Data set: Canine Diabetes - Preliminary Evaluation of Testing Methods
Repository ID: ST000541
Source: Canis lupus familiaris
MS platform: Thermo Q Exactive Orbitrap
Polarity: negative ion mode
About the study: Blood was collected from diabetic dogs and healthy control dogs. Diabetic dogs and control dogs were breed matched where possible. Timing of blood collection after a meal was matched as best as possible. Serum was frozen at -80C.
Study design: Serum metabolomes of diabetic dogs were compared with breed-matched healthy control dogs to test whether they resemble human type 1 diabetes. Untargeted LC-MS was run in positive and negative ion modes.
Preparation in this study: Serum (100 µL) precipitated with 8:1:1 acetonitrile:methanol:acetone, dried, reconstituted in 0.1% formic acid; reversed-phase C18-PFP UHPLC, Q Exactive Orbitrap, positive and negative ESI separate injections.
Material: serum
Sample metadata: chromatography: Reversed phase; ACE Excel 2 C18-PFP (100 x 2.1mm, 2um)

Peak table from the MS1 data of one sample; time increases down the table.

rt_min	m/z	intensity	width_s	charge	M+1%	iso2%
0.79	198.8398	5.6e5	2	-	-	-
0.79	247.0070	4.4e5	2	-	-	-
0.79	201.8020	3.7e5	2	-	-	-
0.79	74.9612	1.7e5	5	-	-	-
0.79	253.0491	1.2e5	2	-	-	-
0.79	196.0284	1.1e5	3	-	-	-
0.79	78.9854	1.0e5	2	-	-	-
0.79	132.9465	9.9e4	1	-	-	-
0.79	89.0750	9.1e4	2	-	-	-
0.79	118.9518	9.0e4	5	-	-	-
0.79	154.9282	8.9e4	7	-	-	-
0.79	244.0406	8.3e4	2	-	-	-
0.79	200.8367	7.9e4	1	-	-	-
0.79	267.9654	7.3e4	1	-	-	-
0.79	198.8885	7.2e4	2	-	-	-
0.79	269.9628	7.1e4	1	-	-	-
0.79	380.7137	2.6e5	1	-	-	-
0.79	88.0036	1.5e5	2	-	-	-
0.79	368.0509	1.2e5	2	-	-	-
0.79	252.9690	1.1e5	1	-	-	-
0.79	283.1050	8.3e4	2	-	-	-
0.79	266.9810	4.2e5	2	1	13	-
0.79	238.8818	2.1e5	2	-	-	-
0.79	250.9714	1.5e5	1	-	-	-
0.79	313.0229	1.4e5	2	-	-	-
0.79	134.0127	1.3e5	2	-	-	-
0.79	379.0829	1.3e5	2	-	-	-
0.79	238.9606	1.2e5	2	-	-	-
0.79	485.1300	1.2e5	2	-	-	-
0.79	431.1041	1.2e5	1	-	-	-
0.79	260.1251	1.1e5	2	-	-	-
0.79	284.9490	9.8e4	2	-	-	-
0.79	88.8994	8.3e4	3	-	-	-
0.80	243.9836	4.6e5	2	-	-	-
0.80	184.8635	4.5e5	2	-	-	-
0.80	102.0558	3.6e5	3	-	-	-
0.80	296.0618	3.0e5	3	-	-	-
0.80	188.0314	2.8e5	2	-	-	-
0.80	156.0293	2.3e5	2	-	-	-
0.80	242.0426	2.1e5	2	-	-	-
0.80	119.9471	1.5e5	2	-	-	-
0.80	236.9632	1.2e5	1	-	-	-
0.80	272.9538	1.1e5	3	-	-	-
0.80	148.0252	9.9e4	5	-	-	-
0.80	275.0535	9.8e4	2	-	-	-
0.80	308.0987	4.4e5	3	-	-	-
0.80	112.0153	2.1e5	2	-	-	-
0.80	214.0388	1.7e5	3	-	-	-
0.80	544.2505	1.7e5	2	-	-	-
0.80	155.0214	1.7e5	2	-	-	-
0.80	186.8604	1.5e5	2	-	-	-
0.80	351.0572	1.3e5	2	-	-	-
0.80	312.0892	1.0e5	2	-	-	-
0.80	936.4502	9.5e4	1	-	-	-
0.80	194.0100	8.5e4	2	-	-	-
0.80	819.3727	8.4e4	1	-	-	-
0.80	487.1272	7.6e4	1	-	-	-
0.80	598.2675	7.1e4	1	-	-	-
0.80	310.0922	3.3e5	2	-	-	-
0.80	140.0100	3.1e5	3	-	-	-
0.80	702.2938	1.6e5	2	1	17	39
0.80	163.0807	1.4e5	2	-	-	-
0.80	468.1361	1.1e5	1	-	-	-
0.80	427.1713	1.1e5	2	-	-	-
0.80	115.9988	7.6e4	4	-	-	-
0.80	242.9871	7.5e4	3	-	-	-
0.81	88.9652	1.9e5	7	-	-	-
0.81	243.0175	1.1e5	2	-	-	-
0.81	778.4074	8.9e4	2	-	-	-
0.81	216.9390	8.4e4	2	-	-	-
0.81	89.0095	2.1e5	3	-	-	-
0.81	170.8709	7.3e4	3	-	-	-
0.81	214.9956	3.3e5	2	-	-	-
0.81	216.9920	1.1e5	3	-	-	-
0.81	307.0845	1.0e5	1	-	-	-
0.81	244.9853	8.3e4	3	-	-	-
0.81	328.1070	8.3e4	2	-	-	-
0.81	282.9822	7.1e4	2	-	-	-
0.82	174.0458	5.0e5	2	-	-	-
0.82	176.0426	3.2e5	2	-	-	-
0.82	142.9099	1.3e5	3	-	-	-
0.82	299.0983	7.3e4	3	-	-	-
0.82	240.9977	7.3e4	2	-	-	-
0.82	200.0332	1.7e5	2	-	-	-
0.82	205.0353	1.6e5	3	-	-	-
0.82	192.0228	1.5e5	3	-	-	-
0.82	319.0284	1.2e5	2	-	-	-
0.82	115.0400	1.0e5	9	-	-	-
0.82	186.0714	9.7e4	2	-	-	-
0.82	180.8996	8.1e4	2	-	-	-
0.82	253.0568	4.1e5	3	-	-	-
0.82	189.0880	3.2e5	2	-	-	-
0.82	194.1032	2.2e5	2	-	-	-
0.82	168.0335	2.0e5	2	-	-	-
0.82	140.9127	1.9e5	2	-	-	-
0.82	300.0394	1.5e5	3	-	-	-
0.82	218.0248	1.4e5	2	-	-	-
0.82	235.0461	1.2e5	2	-	-	-
0.82	228.0546	1.2e5	2	-	-	-
0.82	115.0036	1.1e5	2	-	-	-
0.82	272.0445	1.1e5	2	-	-	-
0.82	338.0773	9.7e4	1	-	-	-
0.82	228.0643	9.6e4	2	-	-	-
0.82	215.0150	9.4e4	2	-	-	-
0.82	170.0572	7.7e4	2	-	-	-
0.82	229.9997	7.3e4	1	-	-	-
0.83	114.0196	4.0e5	4	-	-	-
0.83	184.0745	2.5e5	2	-	-	-
0.83	235.0094	1.5e5	3	-	-	-
0.83	194.9315	1.5e5	3	-	-	-
0.83	175.0721	8.9e4	2	-	-	-
0.83	176.0200	8.8e4	3	-	-	-
0.83	191.0561	3.8e5	2	1	9	-
0.83	273.1204	3.1e5	2	1	7	-
0.83	163.0613	3.1e5	3	-	-	-
0.83	152.9864	1.9e5	3	-	-	-
0.83	131.0099	1.9e5	2	-	-	-
0.83	218.0071	1.1e5	2	-	-	-
0.83	202.9693	8.8e4	10	-	-	-
0.83	344.1020	1.8e5	2	-	-	-
0.83	162.9774	1.1e5	2	-	-	-
0.83	210.0078	1.1e5	3	-	-	-
0.83	112.9714	1.0e5	2	-	-	-
0.83	173.0071	7.7e4	2	-	-	-
0.83	78.9853	7.5e4	2	-	-	-
0.83	170.9442	7.1e4	3	-	-	-
0.84	216.0102	2.4e5	2	-	-	-
0.84	237.9922	2.2e5	2	-	-	-
0.84	318.9918	1.7e5	3	-	-	-
0.84	264.1101	1.2e5	1	-	-	-
0.84	289.0693	8.6e4	2	-	-	-
0.84	292.0109	7.8e4	2	-	-	-
0.84	189.9888	7.3e4	3	-	-	-
0.84	291.1195	7.2e4	1	-	-	-
0.84	164.9271	4.4e5	6	-	-	-
0.84	178.8841	2.2e5	7	-	-	-
0.84	128.9805	1.2e5	12	-	-	-
0.84	248.0211	1.0e5	2	-	-	-
0.84	239.9892	9.3e4	2	-	-	-
0.84	249.9570	9.2e4	3	-	-	-
0.84	258.9235	9.1e4	3	-	-	-
0.84	340.9737	8.1e4	2	-	-	-
0.84	253.0199	8.0e4	3	-	-	-
0.84	127.0513	2.9e5	3	-	-	-
0.84	261.0419	2.2e5	2	-	-	-
0.84	100.0400	1.8e5	3	-	-	-
0.84	203.0672	1.6e5	2	-	-	-
0.84	166.9244	1.5e5	5	-	-	-
0.84	275.0538	7.9e4	3	-	-	-
0.84	263.9814	7.7e4	1	-	-	-
0.85	114.0560	2.1e5	3	-	-	-
0.85	158.0458	1.3e5	2	-	-	-
0.85	181.0715	2.2e5	3	-	-	-
0.85	239.0770	2.0e5	2	-	-	-
0.85	130.0147	1.7e5	13	-	-	-
0.85	239.0410	1.4e5	3	-	-	-
0.85	424.9198	7.2e4	5	-	-	-
0.85	312.9424	3.6e5	6	1	9	-
0.85	271.0085	2.7e5	2	-	-	-
0.85	127.0149	1.3e5	5	-	-	-
0.85	136.9323	9.6e4	4	-	-	-
0.85	255.0346	8.7e4	2	-	-	-
0.85	245.0057	8.3e4	2	-	-	-
0.85	252.9067	7.8e4	4	-	-	-
0.86	323.0728	5.1e5	2	1	11	-
0.86	171.0427	2.0e5	3	-	-	-
0.86	118.9420	1.5e5	6	-	-	-
0.86	314.9600	1.3e5	1	-	-	-
0.86	142.9960	1.2e5	2	-	-	-
0.86	273.0054	8.6e4	2	-	-	-
0.86	285.0138	7.4e4	2	-	-	-
0.86	317.0390	2.8e5	2	-	-	-
0.86	319.0360	1.0e5	2	-	-	-
0.86	259.9859	9.2e4	3	-	-	-
0.86	233.0253	4.8e5	2	1	8	34
0.86	233.0776	4.0e5	3	1	10	-
0.86	182.0128	3.5e5	3	-	-	-
0.86	341.1084	2.4e5	3	1	19	-
0.86	145.0077	1.6e5	2	-	-	-
0.86	360.9902	1.1e5	2	-	-	-
0.86	227.0228	8.6e4	3	-	-	-
0.86	132.0125	8.3e4	3	-	-	-
0.86	455.1017	7.3e4	3	-	-	-
0.87	194.9968	2.2e5	3	-	-	-
0.87	89.0755	1.4e5	1	-	-	-
0.87	197.0488	1.3e5	3	-	-	-
0.87	132.9673	9.5e4	2	-	-	-
0.87	351.1102	8.1e4	3	-	-	-
0.87	88.8986	7.7e4	1	-	-	-
0.87	111.0198	7.6e4	4	-	-	-
0.87	243.0540	2.6e5	2	-	-	-
0.87	287.0523	1.8e5	3	1	20	-
0.87	159.0774	1.7e5	2	-	-	-
0.87	311.0074	1.4e5	3	-	-	-
0.87	146.0096	1.1e5	5	-	-	-
0.87	439.0766	1.0e5	3	-	-	-
0.87	521.1720	7.2e4	2	-	-	-
0.87	216.9921	3.0e5	3	1	4	-
0.87	173.0023	2.3e5	3	-	-	-
0.87	263.0576	9.7e4	2	-	-	-
